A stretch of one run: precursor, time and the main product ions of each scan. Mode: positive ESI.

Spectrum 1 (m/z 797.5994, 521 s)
146.9829 10
184.0740 100
185.0776 5
614.5427 3
627.5227 3
737.5086 3
738.5376 7
739.5344 3
751.5211 5
788.6144 8
789.6226 5
794.5692 6
795.5689 4
797.6074 11

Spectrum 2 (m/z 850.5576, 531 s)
146.9828 100
184.0753 73
222.0108 34
467.2554 13
577.5223 21
599.5032 45
600.4840 27
665.5404 12
723.4954 58
724.4976 32
782.5657 96
783.5050 30
783.5710 59
784.5732 20

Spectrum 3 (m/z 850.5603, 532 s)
146.9845 99
164.9920 17
184.0720 52
222.0161 14
577.5177 24
599.4916 37
600.4821 16
600.5162 17
723.4886 45
724.4898 28
782.5754 100
783.5042 12
783.5707 37
784.5516 10

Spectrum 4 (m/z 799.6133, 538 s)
146.9840 12
184.0744 100
185.0780 5
627.5281 4
738.5356 5
739.5426 3
751.5262 6
752.5292 3
782.5671 9
783.5712 5
788.6202 8
789.6151 4
796.5833 4
797.6095 4

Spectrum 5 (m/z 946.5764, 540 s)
146.9840 64
184.0730 17
605.5565 15
625.5150 14
627.4997 17
627.5342 28
751.5229 47
752.5160 15
808.5891 17
810.5345 31
810.5960 100
811.5113 13
811.5920 50
812.5915 12

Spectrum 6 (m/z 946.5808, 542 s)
146.9817 45
184.0709 13
605.5477 15
627.5284 27
628.5411 22
749.4938 13
751.5206 52
752.4929 12
752.5428 16
808.5817 11
809.5930 10
810.5936 100
811.5986 42
812.6110 12

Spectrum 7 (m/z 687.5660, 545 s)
109.0616 3
388.2313 4
402.2728 3
405.3116 48
406.2544 6
406.2904 11
406.3230 11
684.5020 3
684.6177 3
685.4368 4
685.4856 6
685.5560 3
685.6381 5
687.5652 100

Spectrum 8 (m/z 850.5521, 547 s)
146.9831 80
184.0726 22
222.0163 12
577.4620 8
577.5041 12
599.4974 46
600.5045 12
723.4865 47
724.4915 23
725.4968 8
782.4555 9
782.5624 100
783.5709 39
784.5591 15

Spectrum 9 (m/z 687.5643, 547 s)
184.0677 5
282.2749 3
317.1973 4
390.2113 3
405.2624 9
405.3096 44
406.2479 2
406.3127 11
407.2940 3
684.5365 3
685.3514 2
685.4454 2
685.4915 2
687.5679 100

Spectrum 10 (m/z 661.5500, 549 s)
109.1027 8
207.0951 4
333.2371 6
405.2139 5
405.2609 5
405.3103 49
406.3140 17
658.5317 5
658.6142 10
659.3997 5
659.4490 13
659.5019 9
659.6204 7
661.5464 100

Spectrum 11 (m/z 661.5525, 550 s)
131.0714 5
265.2816 5
294.2094 8
309.1656 4
315.2188 5
405.2410 8
405.3129 52
406.2804 6
406.3097 14
658.6034 9
659.4957 15
659.5748 8
659.6188 6
661.5491 100

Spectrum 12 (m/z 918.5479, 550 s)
146.9606 11
146.9846 38
184.0747 12
577.5205 14
578.5161 13
599.5018 32
600.5070 13
723.4909 24
724.4263 7
724.5020 17
782.5664 100
783.5689 27
784.5411 9
914.7402 11

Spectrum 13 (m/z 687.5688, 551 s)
317.2058 2
405.2212 2
405.3108 36
406.2442 1
406.3141 10
407.3260 1
684.5140 1
684.5840 1
685.4507 1
685.5194 1
685.5631 1
687.5674 100

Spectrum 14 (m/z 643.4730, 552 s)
209.1249 6
329.2531 10
333.1989 10
349.2232 7
357.2684 6
361.2084 6
363.2438 18
403.3637 7
640.4669 11
640.5243 6
641.4777 73
641.5342 10
641.6023 9
643.4739 100

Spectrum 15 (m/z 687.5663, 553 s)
405.3103 39
406.3125 11
407.3110 1
446.3433 1
685.4344 1
685.5120 1
687.5663 100

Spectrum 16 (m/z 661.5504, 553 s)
219.2097 3
281.1270 4
294.2135 4
295.2058 4
317.2010 3
377.2321 3
405.3117 42
406.2665 4
406.3131 19
658.4814 5
658.5706 5
659.4837 12
659.6096 3
661.5446 100

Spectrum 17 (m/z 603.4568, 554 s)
264.1296 5
321.2051 4
343.1834 5
347.2232 7
349.2313 8
376.2596 4
447.3125 4
501.3922 4
600.4867 9
601.3787 6
601.4203 6
601.4863 14
601.5386 5
603.4651 100

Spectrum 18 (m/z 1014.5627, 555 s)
146.9854 45
184.0782 11
605.5005 10
627.5310 19
687.5634 11
751.5264 36
752.5419 14
808.5865 20
809.5380 9
810.6011 100
811.6074 40
812.5665 9
812.5953 12
878.5873 10

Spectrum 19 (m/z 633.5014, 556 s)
209.0908 6
209.1182 30
210.1225 7
249.1476 17
308.7944 5
346.1999 6
347.2165 7
349.2318 100
350.1785 5
350.2349 17
630.4761 7
631.3778 6
631.4807 33
633.5084 71

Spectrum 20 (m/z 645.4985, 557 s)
209.1203 7
226.1750 7
333.2568 8
349.2353 7
350.2266 8
351.2436 7
361.2282 9
365.2144 7
642.4767 9
642.5316 8
642.6128 21
643.4695 51
643.6169 14
645.5029 100

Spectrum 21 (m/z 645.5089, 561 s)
175.1504 25
209.1185 27
264.2723 22
333.2458 30
349.2343 34
350.2421 37
351.2525 96
352.2515 41
642.4219 25
642.4757 35
642.5979 39
643.4322 28
643.4940 100
643.6229 51

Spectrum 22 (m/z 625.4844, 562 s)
311.2870 14
331.2245 18
332.2353 10
340.3514 14
475.9922 10
477.9827 13
540.0265 13
560.5132 14
587.4535 11
622.0211 100
622.4470 10
623.0374 22
623.4503 37
625.4755 90

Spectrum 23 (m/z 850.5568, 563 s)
146.9836 90
184.0713 14
577.5221 12
578.5177 14
599.4926 42
600.4523 8
600.5014 22
723.4941 53
724.4253 7
724.5069 19
725.4995 9
782.5695 100
783.5784 41
784.5801 15

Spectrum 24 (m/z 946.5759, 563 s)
146.9812 50
605.5535 12
627.5311 35
628.5306 12
749.4974 11
750.5097 8
751.5178 34
752.5266 15
808.5713 15
810.5998 100
811.5095 8
811.5990 52
812.6148 13
944.7488 8

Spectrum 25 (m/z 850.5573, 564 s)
146.9836 100
467.2495 6
577.5215 28
578.5034 8
579.5195 7
599.5049 45
600.5020 26
723.4149 11
723.4905 52
724.4976 14
725.4969 7
782.5664 94
783.5642 44
784.5707 15

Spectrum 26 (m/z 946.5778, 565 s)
146.9825 51
605.5331 7
606.5515 8
625.5250 13
627.5317 28
628.5279 10
749.5120 11
751.5148 37
752.5255 22
808.5848 17
809.5862 9
810.5975 100
811.6003 41
812.6022 18

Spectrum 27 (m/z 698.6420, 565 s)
311.2900 6
330.2059 12
331.2250 5
333.1445 3
333.2081 18
360.3185 3
369.3522 6
417.3060 3
695.4497 3
695.6635 3
696.5297 4
696.5713 6
696.6418 5
698.6401 100

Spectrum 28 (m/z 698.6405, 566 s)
115.0579 3
142.9431 3
184.0721 4
311.2907 4
330.2039 7
331.1917 5
333.1928 11
349.2331 3
383.1952 3
417.3607 3
419.2844 4
633.5070 8
696.6400 3
698.6417 100

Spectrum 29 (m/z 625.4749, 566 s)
274.9348 8
311.2697 7
311.2995 21
331.2118 11
340.3242 11
340.3558 17
455.9886 7
475.9856 11
540.0077 13
622.0258 100
623.0293 23
623.3872 12
623.4683 21
625.4774 91

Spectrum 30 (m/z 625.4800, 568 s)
311.2888 10
331.2256 11
340.3592 24
343.3197 5
456.9881 5
475.9916 9
539.9906 16
621.9202 6
621.9768 15
622.0241 62
622.9775 7
623.0251 23
623.4514 25
625.4785 100

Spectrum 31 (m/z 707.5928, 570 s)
137.0847 5
184.0698 22
185.0781 9
335.2213 6
337.2393 13
339.2402 8
340.2623 7
425.3218 13
427.2791 6
704.4821 5
704.5989 14
705.5130 7
705.5731 16
707.5952 100

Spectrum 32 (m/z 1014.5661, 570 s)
146.9827 34
625.5074 13
627.5421 23
687.5572 12
751.5325 37
752.5177 19
753.5430 12
782.5869 11
808.5848 39
809.5695 12
810.6013 100
811.5977 51
812.6199 16
878.5965 12

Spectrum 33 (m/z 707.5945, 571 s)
184.0789 20
335.2153 3
337.2430 8
339.2546 10
383.3281 3
400.3545 5
425.3301 14
426.3308 5
704.4762 5
704.5820 6
704.6238 6
705.5264 7
705.5678 14
707.5918 100

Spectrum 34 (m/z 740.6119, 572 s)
184.0752 15
328.1803 8
337.2758 6
374.2298 10
431.2064 8
433.2480 7
457.2089 9
457.2330 15
459.2365 9
672.6254 100
673.5522 13
673.6257 53
674.6422 15
737.5315 8

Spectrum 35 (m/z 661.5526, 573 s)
293.1837 2
317.2407 4
351.1827 2
405.3134 51
406.2192 3
406.3189 15
407.3210 3
627.4438 3
658.4901 3
658.5532 5
659.4374 5
659.4930 8
659.5360 11
661.5475 100

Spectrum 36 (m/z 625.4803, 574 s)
311.2874 14
332.2264 16
333.2507 11
340.3636 17
343.1852 26
477.9902 12
540.0074 18
621.9532 13
622.0355 68
623.0383 28
623.4321 11
623.4689 10
623.5076 10
625.4788 100

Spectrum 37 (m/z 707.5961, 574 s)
184.0752 7
319.2303 3
335.2049 2
336.2293 3
337.2371 4
339.2498 3
340.2398 2
425.3386 10
426.3379 4
704.4698 2
704.5712 4
705.5414 6
705.5739 6
707.5936 100

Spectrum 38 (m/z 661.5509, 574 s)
159.1237 4
292.1926 5
294.2145 3
311.3041 3
379.2427 4
381.2321 3
405.2281 4
405.3096 50
406.3134 18
407.3216 4
658.5005 9
659.5225 15
659.6296 3
661.5483 100

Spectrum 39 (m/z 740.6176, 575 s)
184.0718 5
328.1734 5
374.2260 11
404.3473 4
433.2311 5
457.2236 7
459.2457 5
672.5333 11
672.6263 100
673.5005 5
673.6307 41
674.6349 9
737.5531 4
738.6163 4

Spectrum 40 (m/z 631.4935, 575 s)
252.2664 4
264.2667 26
265.2710 8
331.2577 5
345.2133 4
347.2014 4
348.2195 3
349.1844 4
349.2373 13
628.4980 9
628.6048 3
629.4154 5
629.4962 10
631.4902 100

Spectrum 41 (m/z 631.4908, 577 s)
209.1200 5
264.2655 44
265.2750 16
282.2768 12
283.2830 7
331.2433 7
347.2155 10
349.1962 8
349.2344 10
628.4352 9
628.4940 14
629.4388 19
629.4945 25
631.4942 100

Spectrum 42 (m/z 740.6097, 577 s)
184.0717 8
308.2934 4
328.1912 4
374.2275 6
431.2280 4
433.2283 5
457.2221 10
459.2422 10
672.4904 7
672.6288 100
673.6284 54
674.6274 12
737.6027 5
740.6151 4

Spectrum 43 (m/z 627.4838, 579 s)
126.0219 16
261.1488 24
311.2802 21
331.2537 22
340.3177 19
340.3555 33
343.1858 75
344.1800 21
345.2445 14
347.2130 18
624.6428 25
625.3996 21
625.4851 100
625.6342 25

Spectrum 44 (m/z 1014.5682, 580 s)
146.9815 29
158.9692 9
226.9556 27
627.5267 17
687.5546 10
751.4539 10
751.5187 41
752.5362 16
808.5862 19
809.5775 9
810.4497 10
810.5972 100
811.6052 73
1011.7927 10

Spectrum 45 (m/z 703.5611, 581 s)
95.0889 5
184.0740 20
333.2081 13
335.2167 100
336.1793 9
336.2214 20
337.2397 10
420.3128 5
425.3381 12
699.6323 8
700.5305 8
700.6564 6
701.5653 15
703.5597 83

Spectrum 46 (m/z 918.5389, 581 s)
146.9819 60
184.0738 12
577.4947 12
599.5004 29
600.4933 16
723.4958 37
724.4967 27
782.4426 17
782.5662 100
783.5711 38
784.5701 11
915.6808 9
915.7188 10
916.7219 8

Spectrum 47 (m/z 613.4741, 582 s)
157.1212 5
174.1348 6
264.2661 5
283.2726 7
319.2313 6
321.2451 9
329.2245 6
331.2218 100
332.2245 14
333.2380 24
334.2350 6
610.5513 7
611.4724 16
613.4705 68

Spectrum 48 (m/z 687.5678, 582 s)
322.1972 1
323.1502 1
323.2170 15
403.2959 3
405.3093 45
406.3125 12
407.3185 2
684.5250 1
684.5955 1
685.4288 5
685.5130 3
685.5453 3
685.5917 2
687.5657 100

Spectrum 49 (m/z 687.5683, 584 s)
323.2188 13
369.3511 1
403.2990 3
405.1799 2
405.3104 44
406.2417 1
406.3120 14
407.3205 2
446.3464 1
684.5173 1
684.6342 1
685.4291 4
685.5629 4
687.5667 100

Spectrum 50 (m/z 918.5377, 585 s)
146.9837 51
577.5239 16
599.4940 40
600.4946 11
723.4807 43
724.4389 10
724.4847 8
782.5705 100
783.5015 16
783.5673 53
784.5734 12
914.7496 11
915.6598 9
915.7297 18

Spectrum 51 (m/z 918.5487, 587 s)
146.9544 14
146.9844 66
164.9947 14
577.5087 14
599.4536 15
599.5042 36
600.4977 18
723.4344 23
723.4971 58
724.5107 21
782.4398 12
782.5714 100
783.5703 43
784.5659 20

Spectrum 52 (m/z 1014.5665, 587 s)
146.9822 30
226.9530 16
627.5249 13
628.5415 11
687.5789 8
751.4936 8
751.5312 13
752.5225 16
782.5591 9
808.5849 17
809.5961 11
810.6022 100
811.6094 53
812.6090 18

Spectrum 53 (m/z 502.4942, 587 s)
166.9954 2
238.2523 3
292.2597 4
500.5085 4
502.4993 100

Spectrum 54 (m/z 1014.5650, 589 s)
146.9839 29
627.4954 9
627.5344 15
685.4440 35
686.4398 30
687.4419 9
749.5012 10
751.5271 26
752.5159 13
808.5832 25
810.5969 100
811.5307 10
811.6204 39
812.6128 10

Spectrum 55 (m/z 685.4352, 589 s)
405.3127 2
685.4354 100

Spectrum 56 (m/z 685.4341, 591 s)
405.3098 2
685.4346 100

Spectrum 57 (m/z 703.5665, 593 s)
135.1196 7
147.1169 14
149.1298 6
161.1332 12
184.0728 12
335.2162 100
336.2166 22
337.2285 7
369.3475 30
370.3503 16
419.3297 9
701.5269 11
701.5807 18
703.5598 73

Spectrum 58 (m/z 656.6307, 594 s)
184.0756 3
291.1883 11
331.2357 4
362.2536 3
374.3373 4
375.2568 5
588.4592 3
588.5011 6
589.5316 3
653.4825 3
653.5696 5
654.5246 10
654.6168 6
656.6313 100

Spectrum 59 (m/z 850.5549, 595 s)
146.9540 9
146.9835 68
577.5107 18
578.5244 12
599.5000 45
600.5005 18
723.4938 47
724.4302 7
724.4786 18
725.5101 9
782.5644 100
783.4481 7
783.5736 45
784.5786 18

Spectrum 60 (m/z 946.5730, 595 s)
146.9814 52
226.9498 11
605.5448 15
627.5294 22
628.5320 13
749.5068 13
751.5233 39
752.5287 15
808.5823 17
809.5764 9
810.5945 100
811.6032 45
812.6203 8
943.7665 7

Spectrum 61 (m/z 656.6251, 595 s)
203.1634 4
264.2203 5
291.1913 19
320.2610 5
363.2278 5
365.2701 5
375.2531 5
588.5376 15
589.4974 5
589.5385 5
653.5503 5
654.4997 8
654.6023 8
656.6313 100

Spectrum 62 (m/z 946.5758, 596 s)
146.9840 57
226.9527 13
605.5596 21
625.5235 10
627.5301 36
628.5317 10
751.5263 37
752.5289 17
808.5857 24
809.5352 9
809.5967 16
810.5938 100
811.6046 54
812.6017 20

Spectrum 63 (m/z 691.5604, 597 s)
322.2048 7
323.2163 100
324.2222 17
369.3163 7
405.3068 23
406.3161 27
407.3233 10
687.5520 17
688.4520 24
688.5701 89
689.4339 8
689.5078 14
689.5635 35
691.5640 77

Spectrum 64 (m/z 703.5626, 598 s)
147.1179 5
161.1359 6
184.0716 10
335.2168 100
336.2199 21
337.2364 7
339.2473 10
369.3488 17
370.3402 6
419.3318 12
420.3293 5
700.6202 5
701.5776 15
703.5640 61

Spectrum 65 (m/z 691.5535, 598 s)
161.1361 6
323.2160 100
324.2146 14
369.3435 9
405.3105 20
406.3165 27
407.3223 11
687.5316 7
687.5767 9
688.4370 8
688.5683 67
689.4550 8
689.5714 31
691.5620 56

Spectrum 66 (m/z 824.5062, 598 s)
146.9841 100
184.0709 26
542.2522 58
543.2557 17
639.4992 21
639.5359 17
640.5371 18
752.5114 10
756.5419 13
763.5359 15
764.5195 11
822.5416 13
822.6091 24
824.5092 95

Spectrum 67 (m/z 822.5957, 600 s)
146.9827 100
184.0636 11
542.2088 11
542.2585 31
543.2492 12
617.5468 17
627.5375 15
639.5232 22
640.4893 15
640.5414 18
756.5330 12
756.5735 14
763.5059 19
822.5925 32

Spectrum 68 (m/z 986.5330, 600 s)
333.2707 15
599.4961 28
601.4340 10
661.5472 10
662.5540 10
723.4900 25
724.4924 16
782.5610 100
783.5651 53
784.5593 13
982.7620 10
983.7732 14
984.7693 18
984.8635 16

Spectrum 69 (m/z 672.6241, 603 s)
264.2682 2
303.1934 3
333.2465 1
369.3430 1
379.2974 2
387.3181 4
405.3142 6
419.3232 2
669.5291 1
669.5758 3
670.5038 2
670.5502 2
670.6149 4
672.6230 100

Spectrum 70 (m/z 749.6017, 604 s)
175.1613 5
184.0778 7
226.9438 5
332.2081 4
369.3459 7
379.2493 14
381.2579 94
382.1852 4
382.2613 15
383.2604 10
746.5886 5
747.4583 5
747.5883 26
749.6075 100

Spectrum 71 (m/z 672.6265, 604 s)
158.9737 2
264.2693 2
303.1982 3
379.2892 1
387.3137 3
388.3339 2
401.2789 3
405.3124 9
419.3228 3
669.5455 3
669.6122 3
670.5470 4
670.5837 6
672.6264 100

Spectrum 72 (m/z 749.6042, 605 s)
184.0731 11
185.0804 5
369.3464 4
379.2366 8
381.2580 100
382.1956 4
382.2600 19
383.2730 5
463.3649 3
605.5612 4
746.5813 5
746.6417 4
747.5889 29
749.6017 86

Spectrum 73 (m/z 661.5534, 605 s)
161.1321 6
275.1912 7
291.1356 10
291.1920 100
292.2025 19
293.2037 43
294.1768 6
294.2142 10
309.2542 5
369.3525 7
405.3148 13
658.5200 7
659.5319 42
661.5460 59

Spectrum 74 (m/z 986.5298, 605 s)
146.9840 31
333.2775 13
723.4951 34
724.4984 12
782.4860 17
782.5659 100
783.5632 38
810.6077 16
983.6910 15
983.7415 13
984.6929 12
984.7305 16
984.8019 20
984.8542 16

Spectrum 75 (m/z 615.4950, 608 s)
163.1593 4
209.1199 4
329.2778 5
331.2214 100
332.1914 5
332.2285 19
333.2369 17
335.2184 5
515.4102 6
612.5838 6
613.4628 10
613.5065 11
613.5707 5
615.4927 82

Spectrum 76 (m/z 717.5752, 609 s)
184.0737 20
282.2574 9
282.2776 15
306.2484 7
348.2274 7
349.2314 100
350.1593 8
350.2265 22
351.2554 10
714.5908 15
714.6343 11
715.5342 18
715.6159 17
717.5698 63

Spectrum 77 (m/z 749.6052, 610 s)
136.1220 2
184.0723 6
369.3434 2
379.2500 6
381.1576 3
381.2602 100
382.1740 3
382.2653 25
383.2506 3
383.2780 4
463.3472 2
746.6431 3
747.6093 11
749.6015 90

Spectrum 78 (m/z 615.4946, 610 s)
105.0717 7
207.1449 8
331.2239 75
331.3336 7
332.1816 7
332.2332 33
333.1570 11
333.2418 100
334.2438 16
343.1985 7
613.3416 7
613.5185 10
613.5852 8
615.4905 71

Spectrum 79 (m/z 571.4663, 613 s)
102.0882 7
110.1163 7
177.1289 7
243.1943 8
283.2611 6
286.2245 7
289.2119 17
311.2902 10
315.2290 100
316.2176 22
457.2959 6
568.4576 8
569.3419 9
569.5325 7

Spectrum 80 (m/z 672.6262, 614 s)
225.1841 4
243.1942 4
275.0219 4
331.2476 10
363.3272 4
364.3315 5
405.3117 25
406.3195 4
419.3363 4
669.5104 5
669.5858 5
670.5093 8
670.5839 27
672.6231 100

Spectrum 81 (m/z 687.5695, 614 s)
147.1149 6
175.1506 6
301.2173 14
319.2226 39
320.1946 7
320.2333 20
369.3438 6
403.2956 7
405.3138 15
407.3191 21
408.3295 6
685.4366 100
685.5480 14
687.5640 85

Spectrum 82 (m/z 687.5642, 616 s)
301.2135 21
316.1978 7
317.2114 7
319.2237 88
320.2194 22
349.2346 7
369.3443 10
405.3117 12
407.3325 19
408.3262 7
618.5028 11
685.4337 81
685.5706 14
687.5698 100

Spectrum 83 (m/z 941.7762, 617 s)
146.9835 33
605.5552 15
611.4999 9
625.5251 14
627.5267 13
659.5188 13
749.5170 15
751.5300 16
808.5779 33
809.5928 18
810.5988 67
939.7245 12
939.7751 21
941.7820 100

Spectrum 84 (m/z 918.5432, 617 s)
146.9829 66
577.5106 18
599.4897 39
600.5073 22
659.5163 11
723.5000 37
724.4974 21
782.5706 100
783.5589 50
784.5869 16
915.6436 16
915.7590 91
916.6528 14
916.7593 63

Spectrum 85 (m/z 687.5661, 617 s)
301.2116 20
319.1773 19
319.2218 94
320.2247 22
321.2325 7
322.2332 7
369.3521 7
407.3267 25
617.5200 11
684.5215 7
685.3350 14
685.4360 98
685.5549 12
687.5664 100

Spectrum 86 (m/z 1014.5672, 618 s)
146.9836 26
627.5124 14
749.5064 7
751.5278 20
752.5253 11
782.5739 8
808.5915 18
809.6035 9
810.4855 8
810.6083 100
811.5991 48
812.6080 14
878.5865 6
1011.8145 7

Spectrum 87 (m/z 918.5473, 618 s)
146.9843 50
577.5212 25
599.4984 30
600.5062 17
723.4198 16
723.5016 54
724.4670 11
724.5136 17
782.4486 11
782.5717 100
783.5717 58
915.7652 70
916.5290 12
916.7643 49

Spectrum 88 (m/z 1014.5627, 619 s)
146.9817 27
627.5231 14
628.5488 10
749.5111 9
751.5266 24
752.5311 14
782.5748 9
808.5005 10
808.5895 28
810.4525 9
810.5980 100
811.6039 47
812.6161 17
942.7705 8

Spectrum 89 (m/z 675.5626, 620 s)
265.1833 7
307.1931 10
309.2139 10
327.2355 7
369.3524 9
405.2657 9
405.3106 54
406.3158 8
419.3219 8
420.3356 11
672.6256 57
673.4772 8
673.6249 43
675.5663 100

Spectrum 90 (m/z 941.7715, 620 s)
146.9845 65
381.2418 14
625.5085 28
627.5336 29
749.5147 15
751.5365 31
752.5269 11
808.5800 45
809.5890 22
810.6024 100
811.5929 12
938.7581 13
939.7732 30
941.7661 73

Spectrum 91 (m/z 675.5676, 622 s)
109.0941 32
307.1956 21
308.2213 32
347.2470 12
391.2634 12
405.3077 87
406.2910 20
406.3245 40
419.3275 20
672.6323 100
673.4540 20
673.5005 24
673.5627 29
673.6219 48

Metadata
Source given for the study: animalia
MS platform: maXis
Preparation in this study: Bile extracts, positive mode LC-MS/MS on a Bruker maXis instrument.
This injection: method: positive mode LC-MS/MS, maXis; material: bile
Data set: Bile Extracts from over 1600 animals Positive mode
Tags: Bile Acids, Animals, Bile Salts
